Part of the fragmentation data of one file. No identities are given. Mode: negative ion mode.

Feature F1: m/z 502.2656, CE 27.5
61.988 / 1.000

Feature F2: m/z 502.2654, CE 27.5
61.988 / 1.000

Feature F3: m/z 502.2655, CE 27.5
61.988 / 1.000

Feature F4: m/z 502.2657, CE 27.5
61.988 / 1.000

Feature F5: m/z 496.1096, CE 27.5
61.988 / 1.000

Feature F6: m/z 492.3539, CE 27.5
69.352 / 0.150,
61.988 / 1.000

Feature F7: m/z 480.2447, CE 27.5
61.988 / 1.000

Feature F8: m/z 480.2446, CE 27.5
61.988 / 1.000

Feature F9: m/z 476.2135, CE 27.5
458.174 / 0.090,
61.988 / 1.000

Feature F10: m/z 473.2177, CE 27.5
59.014 / 1.000

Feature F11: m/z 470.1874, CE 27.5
61.988 / 1.000

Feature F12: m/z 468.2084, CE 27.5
61.988 / 1.000

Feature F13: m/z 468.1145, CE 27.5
61.988 / 1.000

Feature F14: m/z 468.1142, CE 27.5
318.033 / 0.043,
61.988 / 1.000

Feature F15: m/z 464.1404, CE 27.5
61.988 / 1.000

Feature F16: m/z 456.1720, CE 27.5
61.988 / 1.000

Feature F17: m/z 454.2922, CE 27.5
61.988 / 1.000

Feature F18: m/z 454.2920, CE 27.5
61.988 / 1.000

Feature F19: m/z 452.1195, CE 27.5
61.988 / 1.000

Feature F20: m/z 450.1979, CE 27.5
61.988 / 1.000

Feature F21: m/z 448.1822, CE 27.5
287.056 / 0.060,
269.046 / 0.063,
259.061 / 0.065,
125.024 / 0.088,
61.988 / 1.000

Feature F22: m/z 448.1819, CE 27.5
61.988 / 1.000,
59.014 / 0.139

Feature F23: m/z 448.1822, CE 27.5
61.988 / 1.000

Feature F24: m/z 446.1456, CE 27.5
383.150 / 0.297,
352.126 / 0.118,
351.124 / 1.000,
301.036 / 0.286,
300.027 / 0.320,
294.054 / 0.251,
291.068 / 0.053,
282.053 / 0.262,
281.045 / 0.132,
271.025 / 0.188,
265.103 / 0.051,
255.029 / 0.104,
243.029 / 0.055,
238.063 / 0.053,
211.042 / 0.058,
151.003 / 0.067,
61.988 / 0.800,
59.014 / 0.107

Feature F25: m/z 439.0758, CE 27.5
96.970 / 0.523,
96.960 / 1.000,
78.959 / 0.246

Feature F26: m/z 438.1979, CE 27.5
61.988 / 1.000

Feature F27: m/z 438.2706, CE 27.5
375.275 / 0.098,
61.988 / 1.000

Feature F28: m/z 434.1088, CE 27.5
179.035 / 0.149,
135.045 / 0.092,
61.988 / 1.000

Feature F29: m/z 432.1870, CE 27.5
286.043 / 0.104,
285.037 / 0.093,
271.061 / 0.117,
256.033 / 0.068,
255.030 / 0.041,
228.038 / 0.040,
151.004 / 0.070,
119.050 / 0.040,
61.988 / 1.000

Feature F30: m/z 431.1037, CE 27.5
88.988 / 1.000,
60.993 / 0.127

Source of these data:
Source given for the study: Pleuropterus multiflorus
Acquired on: Q Exactive
Dataset: Reference metabolome of Pleuropterus multiflorus, several tissues, redundant spectra removed
